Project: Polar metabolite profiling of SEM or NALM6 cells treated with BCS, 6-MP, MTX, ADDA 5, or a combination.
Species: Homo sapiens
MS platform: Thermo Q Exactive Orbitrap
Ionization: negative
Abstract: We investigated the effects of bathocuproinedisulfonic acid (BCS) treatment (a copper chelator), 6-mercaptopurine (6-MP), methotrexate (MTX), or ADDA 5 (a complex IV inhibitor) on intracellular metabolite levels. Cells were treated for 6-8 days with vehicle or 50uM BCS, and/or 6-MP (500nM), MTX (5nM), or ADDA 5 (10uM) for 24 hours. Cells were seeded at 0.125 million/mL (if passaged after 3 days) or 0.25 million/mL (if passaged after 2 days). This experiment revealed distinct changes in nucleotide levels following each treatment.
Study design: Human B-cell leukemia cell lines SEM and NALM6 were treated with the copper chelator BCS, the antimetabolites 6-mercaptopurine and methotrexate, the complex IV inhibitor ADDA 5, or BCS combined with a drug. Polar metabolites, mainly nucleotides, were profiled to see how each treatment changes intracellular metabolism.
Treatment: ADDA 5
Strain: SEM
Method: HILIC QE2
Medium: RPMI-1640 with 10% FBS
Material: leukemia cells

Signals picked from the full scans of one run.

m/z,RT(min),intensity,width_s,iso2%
350.870,19.29,1.2e6,11,7
456.834,19.29,6.6e5,10,-
856.678,19.29,2.2e5,8,-
284.898,19.29,1.9e5,11,-
962.643,19.29,1.4e5,6,-
689.743,19.29,1.3e5,6,7
383.856,19.31,1.3e5,8,-
644.746,19.31,3.1e5,6,9
363.860,19.31,2.1e5,6,-
578.774,19.31,1.9e5,8,-
750.713,19.31,1.8e5,8,-
424.829,19.33,1.9e5,6,-
472.808,19.34,4.0e5,9,15
538.780,19.34,3.4e5,6,11
872.652,19.34,1.5e5,8,-
766.687,19.34,1.4e5,6,-
432.816,19.36,7.5e5,9,14
660.720,19.36,1.8e5,6,23
594.747,19.36,1.5e5,6,-
178.935,19.36,2.0e6,18,9
554.755,19.36,2.2e5,8,25
782.660,19.36,1.2e5,8,-
366.844,19.38,7.6e5,11,14
676.696,19.38,1.5e5,6,26
326.852,19.39,1.2e6,14,-
488.782,19.39,3.4e5,10,21
262.878,19.39,2.5e5,17,-
328.849,19.39,1.6e5,13,-
156.953,19.39,1.4e5,29,-
448.790,19.41,5.7e5,12,19
692.670,19.41,1.3e5,8,32
260.880,19.41,1.8e6,17,-
182.932,19.41,7.6e5,26,-
382.818,19.41,6.3e5,15,21
504.756,19.41,2.9e5,12,31
570.729,19.41,2.2e5,12,33
586.703,19.44,2.2e5,15,-
140.941,19.47,2.0e5,26,-
161.959,19.47,1.9e5,27,-
222.886,19.49,6.8e5,24,-
194.909,19.52,4.9e5,24,-
99.009,19.52,1.7e5,23,-
276.854,19.54,1.5e6,29,1
139.977,19.57,1.1e6,31,-
160.951,19.59,1.9e6,34,-
198.906,19.59,9.8e5,25,-
278.852,19.59,3.5e5,25,-
156.915,19.59,1.7e5,25,-
200.904,19.59,1.5e5,25,-
238.860,19.61,8.4e5,21,8
292.828,19.61,8.1e5,23,-
414.766,19.61,5.1e5,28,-
72.970,19.62,1.6e6,31,-
95.986,19.62,1.4e6,28,-
154.917,19.62,1.2e6,25,-
358.800,19.62,1.0e6,30,27
118.959,19.62,4.0e5,32,-
294.826,19.62,2.5e5,19,-
336.818,19.62,1.3e5,21,-
119.003,19.62,1.3e5,29,-
374.774,19.64,4.9e5,22,35
496.712,19.64,3.7e5,28,-
430.740,19.64,2.1e5,22,-
618.652,19.64,1.8e5,28,-
416.764,19.64,1.7e5,29,-
498.710,19.64,1.6e5,26,-
162.949,19.64,1.4e5,32,-
552.678,19.64,1.3e5,24,-
512.686,19.74,1.4e5,20,-
